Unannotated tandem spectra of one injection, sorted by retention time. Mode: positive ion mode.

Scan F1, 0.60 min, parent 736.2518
320.099	100
176.057	76
194.067	70
338.109	24
321.102	8
444.136	8
302.088	8
266.088	6
236.077	3
195.071	3

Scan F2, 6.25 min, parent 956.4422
548.298	100
578.309	83
329.268	66
530.288	64
560.298	49
170.081	23
250.047	20
220.037	19
152.071	17
140.070	17

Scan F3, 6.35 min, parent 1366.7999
456.272	100
438.261	87
315.253	57
395.219	51
155.010	15
216.063	4
457.275	3
439.265	3
173.021	2

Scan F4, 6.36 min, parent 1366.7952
456.272	100
438.261	97
315.253	60
395.219	52
155.010	20
216.063	5
439.263	5
457.275	5
396.221	3
316.255	2

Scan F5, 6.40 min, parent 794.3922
548.298	100
329.269	98
578.309	81
530.288	75
560.298	57
170.081	33
220.037	30
250.047	30
188.092	22
140.070	20

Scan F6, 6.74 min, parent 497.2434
269.982	100
213.956	72
271.983	28
329.269	27
155.010	20
362.933	15
254.983	11
123.042	8
212.948	8
215.957	7

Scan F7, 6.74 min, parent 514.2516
453.199	100
514.251	45
167.980	40
454.202	13
123.042	12
260.027	11
185.990	9
137.057	8
106.024	5
242.016	5

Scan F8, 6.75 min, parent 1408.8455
470.288	100
452.277	88
329.268	61
409.235	54
155.010	21
471.291	6
453.281	5
216.063	4
410.239	2
330.272	2

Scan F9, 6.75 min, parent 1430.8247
492.270	100
449.227	34
431.217	17
493.274	4
474.258	2

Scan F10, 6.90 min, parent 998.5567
299.258	100
422.266	14
379.224	10
300.261	8
440.277	8
268.263	4
155.010	3
216.063	2
198.053	2

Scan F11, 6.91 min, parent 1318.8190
299.258	100
422.266	58
440.277	53
379.224	13
300.262	6
268.263	4
441.281	4
423.270	4
216.063	3

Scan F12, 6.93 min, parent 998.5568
299.258	100
422.266	16
379.224	11
300.261	8
440.277	8
268.264	5
216.063	3
155.010	3

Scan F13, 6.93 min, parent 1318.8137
299.258	100
422.267	56
440.277	51
379.224	12
300.261	5
441.281	4
268.263	4
423.270	3
216.063	2

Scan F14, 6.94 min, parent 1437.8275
299.258	100
422.267	50
440.277	47
379.224	14
268.263	3
216.063	3
300.261	3

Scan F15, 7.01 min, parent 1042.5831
343.284	100
155.010	53
423.250	39
466.293	23
484.302	18
344.287	8
123.080	6
467.296	6
343.263	6
216.063	6

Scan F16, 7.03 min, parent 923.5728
299.258	100
343.284	37
155.010	21
422.267	20
423.249	19
466.293	14
440.277	12
484.303	12
300.261	8
379.224	7

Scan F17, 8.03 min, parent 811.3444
445.057	100
399.051	69
811.344	25
427.045	14
446.060	13
551.503	9
400.054	6
123.041	4
401.066	3
123.080	3

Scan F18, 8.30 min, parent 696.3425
581.243	100
637.306	29
525.180	28
582.247	14
638.309	6
526.184	4
393.086	3
469.118	3
337.024	2
123.042	2

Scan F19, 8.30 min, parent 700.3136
659.287	100
660.291	24
700.314	18

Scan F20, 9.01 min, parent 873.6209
455.313	100
441.297	83
456.316	14
442.301	12
315.156	3
496.338	3

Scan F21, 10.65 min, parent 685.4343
685.436	100
315.200	13
181.083	11
315.214	10
123.041	10
195.099	9
315.230	8
315.246	8
223.093	7
325.162	7

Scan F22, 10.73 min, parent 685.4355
685.435	100
123.042	9
226.951	5
617.510	3
237.109	3
209.078	3
193.084	3
223.094	3
158.964	3
137.057	3

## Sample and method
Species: Streptomyces sp.
MS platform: Q Exactive
Time: 14 days
Medium: ISP-2 agar
Method: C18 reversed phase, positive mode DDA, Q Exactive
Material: culture extract
Extract: methanol
Study: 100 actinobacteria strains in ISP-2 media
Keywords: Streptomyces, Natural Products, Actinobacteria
